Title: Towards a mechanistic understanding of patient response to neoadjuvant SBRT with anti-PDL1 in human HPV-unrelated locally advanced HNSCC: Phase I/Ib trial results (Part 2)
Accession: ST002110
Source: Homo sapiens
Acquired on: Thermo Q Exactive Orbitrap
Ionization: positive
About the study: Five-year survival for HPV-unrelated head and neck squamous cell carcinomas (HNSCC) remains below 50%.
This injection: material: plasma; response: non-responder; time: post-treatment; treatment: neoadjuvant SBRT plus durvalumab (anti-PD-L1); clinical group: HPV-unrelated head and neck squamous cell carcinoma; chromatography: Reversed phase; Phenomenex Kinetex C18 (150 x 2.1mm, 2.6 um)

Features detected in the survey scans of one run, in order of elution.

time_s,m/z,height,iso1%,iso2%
48,386.990,1.0e5,-,-
48,352.016,9.7e4,-,-
48,363.997,5.6e4,-,-
48,169.122,4.0e4,-,-
48,133.101,3.5e4,-,-
48,148.023,2.9e4,-,-
48,877.279,2.7e5,40,11
48,75.063,1.8e5,-,-
48,609.146,1.7e5,-,-
48,384.994,1.3e5,-,-
48,210.009,1.3e5,-,-
48,168.983,1.2e5,-,-
48,661.085,1.1e5,47,-
48,634.105,1.0e5,-,-
48,155.003,9.3e4,-,-
48,353.009,8.6e4,-,-
48,636.104,8.0e4,-,-
48,900.262,7.6e4,-,-
48,182.022,7.1e4,-,-
48,188.074,5.9e4,-,-
48,203.067,3.9e4,-,-
48,930.190,4.2e5,-,-
48,117.102,4.1e5,-,-
48,114.055,2.3e5,-,-
48,952.172,2.2e5,-,-
48,355.011,1.5e5,-,-
48,664.088,1.5e5,-,-
48,81.520,1.4e5,-,-
48,106.086,1.4e5,-,-
48,663.090,1.4e5,-,-
48,646.101,1.3e5,62,-
48,115.086,1.1e5,-,-
48,901.235,9.9e4,-,-
48,587.193,9.1e4,-,-
48,135.003,9.0e4,-,-
48,933.197,8.2e4,-,-
48,140.991,6.2e4,-,-
48,187.041,5.9e4,-,-
48,176.055,4.7e4,-,-
48,111.092,4.9e4,-,-
48,451.166,4.6e4,-,-
49,640.105,8.9e4,-,-
49,72.044,6.3e4,-,-
49,97.040,2.8e4,-,-
49,155.070,2.6e4,-,-
49,176.010,8.2e4,-,-
49,228.232,4.1e4,-,-
49,89.071,9.1e4,-,-
49,140.082,6.3e4,-,-
49,310.022,6.2e4,-,-
49,172.152,4.6e4,-,-
49,111.055,3.9e4,-,-
50,146.044,1.6e5,-,-
50,934.197,9.3e4,70,-
50,130.987,8.1e4,-,-
50,171.006,6.2e4,-,-
50,345.018,4.4e4,-,-
50,651.087,4.4e4,-,-
50,186.993,4.2e4,-,-
50,190.084,3.3e4,-,-
50,144.085,3.2e4,-,-
50,162.065,2.9e4,-,-
50,641.108,3.6e5,-,-
50,177.087,3.1e5,-,-
50,639.103,3.0e5,-,-
50,86.060,2.6e5,-,-
50,629.105,2.0e5,-,-
50,113.071,1.8e5,-,-
50,134.039,1.5e5,-,-
50,931.193,1.5e5,-,-
50,443.985,1.3e5,-,-
50,134.117,1.2e5,-,-
50,299.105,9.3e4,-,-
50,120.025,6.6e4,-,-
50,120.102,6.4e4,-,-
50,172.004,6.4e4,-,-
50,388.020,5.5e4,-,-
50,90.091,5.4e4,-,-
50,921.195,5.1e4,-,-
50,236.089,4.9e4,-,-
50,447.991,4.0e4,-,-
50,73.398,3.5e4,-,-
50,132.983,2.8e4,-,-
50,227.200,2.5e4,-,-
50,342.015,4.4e5,23,-
50,116.107,2.2e5,-,-
50,369.041,1.3e5,-,-
50,280.162,1.3e5,-,-
50,215.128,1.1e5,-,-
50,236.957,9.3e4,-,-
50,127.979,5.3e4,-,-
50,96.515,5.2e4,-,-
50,955.199,4.9e4,-,-
50,145.049,4.5e4,-,-
50,85.078,3.9e4,-,-
50,186.112,3.8e4,-,-
50,129.055,3.1e4,-,-
50,142.984,2.6e4,-,-
51,175.012,1.9e5,-,-
51,106.520,9.6e4,-,-
51,112.519,7.3e4,-,-
51,107.019,3.9e4,-,-
51,163.075,3.0e4,-,-
51,630.107,6.6e4,-,-
51,237.097,6.4e4,-,-
51,129.980,5.2e4,-,-
51,185.988,4.3e4,-,-
51,176.983,4.1e4,-,-
51,143.107,3.2e4,-,-
52,357.008,4.8e4,-,-
52,694.018,4.7e4,-,-
52,127.075,3.8e4,-,-
52,148.988,3.2e4,-,-
52,130.978,7.7e4,-,-
52,100.039,6.2e4,-,-
52,179.093,4.5e4,-,-
52,220.051,3.5e4,-,-
52,162.034,3.3e4,-,-
52,133.101,3.3e4,-,-
52,210.061,3.9e5,9,-
52,229.154,2.6e5,-,-
52,133.032,1.6e5,-,-
52,229.012,1.2e5,-,-
52,192.069,1.0e5,-,-
52,248.148,9.0e4,-,-
52,193.034,8.7e4,-,-
52,146.081,7.4e4,-,-
52,205.028,6.6e4,-,-
52,202.118,6.3e4,-,-
52,129.018,6.2e4,-,-
52,538.035,5.5e4,-,-
52,434.991,5.4e4,-,-
52,128.071,5.4e4,-,-
52,118.050,5.3e4,-,-
52,175.024,5.1e4,-,-
52,241.154,4.6e4,-,-
52,289.981,4.2e4,-,-
52,335.978,4.1e4,-,-
52,119.049,4.1e4,-,-
52,174.034,3.8e4,-,-
52,290.977,3.3e4,-,-
52,202.029,3.2e4,-,-
53,165.055,2.9e5,-,-
53,123.044,1.3e5,-,-
53,147.044,8.9e4,-,-
53,162.076,5.4e4,-,-
53,147.029,5.1e4,-,-
53,112.519,4.9e4,-,-
53,187.985,3.7e4,-,-
53,369.351,3.6e4,-,-
53,131.985,3.4e4,-,-
53,131.053,3.2e4,-,-
53,172.152,3.0e4,-,-
53,199.169,4.3e4,-,-
53,135.101,4.1e4,-,-
53,181.122,4.1e4,-,-
53,691.011,3.7e4,-,-
53,99.080,3.4e4,-,-
54,127.075,4.5e4,-,-
54,708.038,4.6e4,-,-
54,139.003,3.4e4,-,-
54,331.915,3.2e4,-,-
54,354.284,3.2e4,-,-
54,348.013,1.0e5,-,-
54,214.003,8.4e4,-,-
54,69.070,5.2e4,-,-
54,387.989,4.3e4,-,-
54,488.960,4.1e4,-,-
54,372.994,4.0e4,-,-
54,79.498,3.2e4,-,-
55,175.511,1.6e5,-,-
55,235.169,2.8e4,-,-
55,159.113,5.0e4,-,-
55,357.008,3.3e4,-,-
55,580.094,2.8e4,-,-
55,145.035,2.7e4,-,-
55,172.977,2.8e5,-,-
55,87.100,1.3e5,-,-
55,87.055,7.2e4,-,-
55,141.091,7.0e4,-,-
55,92.071,6.1e4,-,-
55,172.060,3.8e4,-,-
55,101.012,3.7e4,-,-
55,252.943,3.5e4,-,-
55,122.060,3.4e4,-,-
55,88.023,3.4e4,-,-
56,393.001,1.0e5,-,-
56,695.018,8.3e4,-,-
56,406.030,4.5e4,-,-
56,344.013,3.5e5,-,-
56,101.060,6.8e4,-,-
56,112.519,6.7e4,-,-
56,141.102,5.2e4,-,-
56,355.042,5.1e4,-,-
56,196.091,4.4e4,-,-
56,142.086,4.2e4,-,-
56,182.014,3.6e4,-,-
56,156.077,3.4e4,-,-
56,302.019,2.4e5,-,-
56,363.036,1.6e5,-,-
56,88.039,1.5e5,-,-
56,132.531,1.5e5,-,-
56,187.126,4.2e4,-,-
56,123.080,3.7e4,-,-
58,73.065,4.1e4,-,-
58,220.051,2.8e4,-,-
58,78.999,4.0e4,-,-
58,139.112,2.9e4,-,-
58,173.128,2.8e4,-,-
58,305.018,3.6e4,-,-
59,202.001,4.2e4,-,-
59,198.017,3.4e4,-,-
59,303.921,2.6e4,-,-
59,86.060,2.4e5,-,-
59,101.096,3.7e4,-,-
59,691.011,3.2e4,-,-
59,290.978,2.8e4,-,-
59,97.065,2.5e4,-,-
59,213.008,2.3e4,-,-
59,87.044,9.0e4,-,-
59,538.035,4.1e4,-,-
59,137.964,3.2e4,-,-
60,196.024,4.7e4,-,-
60,134.106,3.2e4,-,-
60,180.990,2.6e4,-,-
60,85.065,6.0e4,-,-
60,162.058,4.3e4,-,-
60,159.084,2.9e4,-,-
61,477.103,5.3e4,-,-
61,186.034,3.5e4,-,-
61,110.522,3.4e4,-,-
61,170.118,3.2e4,-,-
61,154.936,3.2e4,-,-
61,105.091,3.1e4,-,-
61,262.037,3.0e4,-,-
61,203.052,3.0e4,-,-
61,369.024,1.8e5,-,-
61,133.930,8.7e4,-,-
61,112.519,8.1e4,-,-
61,127.123,6.9e4,-,-
61,245.022,5.6e4,-,-
61,130.123,3.5e4,-,-
61,143.107,3.4e4,-,-
61,197.985,3.4e4,-,-
61,196.045,3.1e4,-,-
61,181.122,2.8e4,-,-
61,241.012,1.1e5,-,-
61,352.046,4.0e4,-,-
61,172.060,3.9e4,-,-
61,195.526,3.7e4,-,-
61,157.097,3.4e4,-,-
61,157.994,3.3e4,-,-
61,176.128,3.3e4,-,-
61,218.993,3.1e4,-,-
61,201.980,3.0e4,-,-
61,203.971,2.9e4,-,-
61,232.154,2.8e4,-,-
61,334.912,2.6e4,-,-
62,125.107,1.9e5,-,-
62,242.009,1.4e5,-,-
62,355.024,1.3e5,-,-
62,144.138,1.1e5,-,-
62,143.118,1.0e5,-,-
62,388.046,8.9e4,-,-
62,200.983,7.2e4,-,-
62,119.957,3.9e4,-,-
62,198.052,3.1e4,-,-
62,696.018,2.4e4,-,-
62,126.055,2.3e4,-,-
62,145.134,1.1e5,-,-
62,194.117,8.2e4,-,-
62,244.997,8.0e4,-,-
62,122.547,7.8e4,-,-
62,79.018,6.1e4,-,-
62,243.007,3.9e4,-,-
62,214.029,3.1e4,-,-
62,179.093,2.8e4,-,-
62,325.220,2.8e4,-,-
62,157.122,2.7e4,-,-
62,391.985,2.4e4,-,-
62,94.065,2.9e4,-,-
63,243.027,1.3e5,-,-
63,244.025,5.2e4,-,-
63,216.045,3.0e4,-,-
63,132.035,3.2e4,-,-
63,162.149,1.0e5,-,-
63,83.068,7.2e4,-,-
63,85.028,3.9e4,-,-
64,101.011,3.2e4,-,-
64,154.050,9.7e4,-,-
64,115.954,3.3e4,-,-
64,86.084,3.0e4,-,-
65,237.954,9.2e4,-,-
65,129.055,2.8e4,-,-
65,118.978,2.3e4,-,-
65,181.026,1.3e5,-,-
65,397.071,8.1e4,-,-
65,127.075,4.3e4,-,-
65,289.980,4.1e4,-,-
65,109.022,3.2e4,-,-
65,166.004,2.6e4,-,-
65,79.042,4.3e5,-,-
65,124.039,3.1e4,-,-
66,101.509,7.1e4,-,-
66,139.112,3.5e4,-,-
66,149.940,3.0e4,-,-
66,220.051,2.9e4,-,-
66,218.138,1.8e5,-,-
66,370.023,1.7e5,-,-
66,201.008,1.3e5,-,-
66,349.007,1.2e5,-,-
66,102.013,1.0e5,-,-
66,139.075,1.0e5,-,-
66,226.083,6.5e4,-,-
66,335.018,6.3e4,-,-
66,489.958,5.3e4,-,-
66,332.140,5.0e4,-,-
66,157.994,4.3e4,-,-
66,85.078,4.0e4,-,-
66,238.952,4.0e4,-,-
66,138.480,3.9e4,-,-
66,139.087,3.9e4,-,-
66,353.045,3.7e4,-,-
66,493.995,3.6e4,-,-
66,110.009,2.9e4,-,-
66,152.036,2.9e4,-,-
66,303.921,2.8e4,-,-
66,174.112,2.6e4,-,-
66,288.004,2.2e4,-,-
66,161.128,2.9e4,-,-
66,138.980,2.4e4,-,-
67,83.085,3.4e4,-,-
67,187.984,2.7e4,-,-
67,250.147,2.4e4,-,-
67,127.074,4.3e4,-,-
67,117.980,2.4e4,-,-
68,70.492,2.7e4,-,-
68,101.011,3.0e4,-,-
68,159.006,2.1e4,-,-
68,508.992,2.0e4,-,-
68,488.960,4.5e4,-,-
68,127.075,4.3e4,-,-
68,208.039,3.4e4,-,-
68,183.989,3.3e4,-,-
68,157.122,2.6e4,-,-
68,209.153,2.3e4,-,-
69,242.034,6.3e4,-,-
69,102.536,4.2e4,-,-
69,144.043,3.5e4,-,-
69,379.043,3.5e4,-,-
69,132.035,3.5e4,-,-
69,167.056,3.4e4,-,-
69,195.088,2.9e4,-,-
69,235.180,2.8e4,-,-
69,154.050,2.5e4,-,-
69,235.169,2.7e4,-,-
69,83.037,2.7e4,-,-
69,119.014,2.6e4,-,-
69,120.026,2.6e4,-,-
69,126.055,2.3e4,-,-
69,114.971,2.3e4,-,-
69,130.123,3.2e4,-,-
69,708.037,2.1e4,-,-
70,99.014,4.7e4,-,-
70,171.138,2.1e4,-,-
71,160.076,4.0e4,-,-
71,378.040,2.0e5,-,-
71,138.055,1.9e5,-,-
71,112.520,9.1e4,-,-
71,153.078,8.7e4,-,-
71,157.994,3.8e4,-,-
71,126.091,3.5e4,-,-
71,153.033,3.3e4,-,-
71,326.936,2.9e4,-,-
71,86.079,2.5e4,-,-
71,97.065,2.3e4,-,-
71,234.956,2.1e4,-,-
71,234.133,2.0e4,-,-
72,102.508,2.2e4,-,-
73,252.071,8.0e4,-,-
73,101.011,3.4e4,-,-
73,266.123,2.1e4,-,-
73,138.980,2.6e4,-,-
74,155.070,2.6e4,-,-
74,241.216,2.2e4,-,-
74,126.103,1.1e5,-,-
74,122.547,8.8e4,-,-
74,132.035,3.5e4,-,-
74,133.097,3.2e4,-,-
74,122.059,3.0e4,-,-
74,325.220,3.0e4,-,-
74,102.536,2.7e4,-,-
74,238.952,2.6e4,-,-
74,204.123,2.5e4,-,-
74,197.154,2.1e4,-,-
74,207.985,1.9e4,-,-
74,158.003,4.5e5,-,-
74,176.953,2.8e5,-,-
74,130.008,2.6e5,-,-
74,87.092,2.4e5,-,-
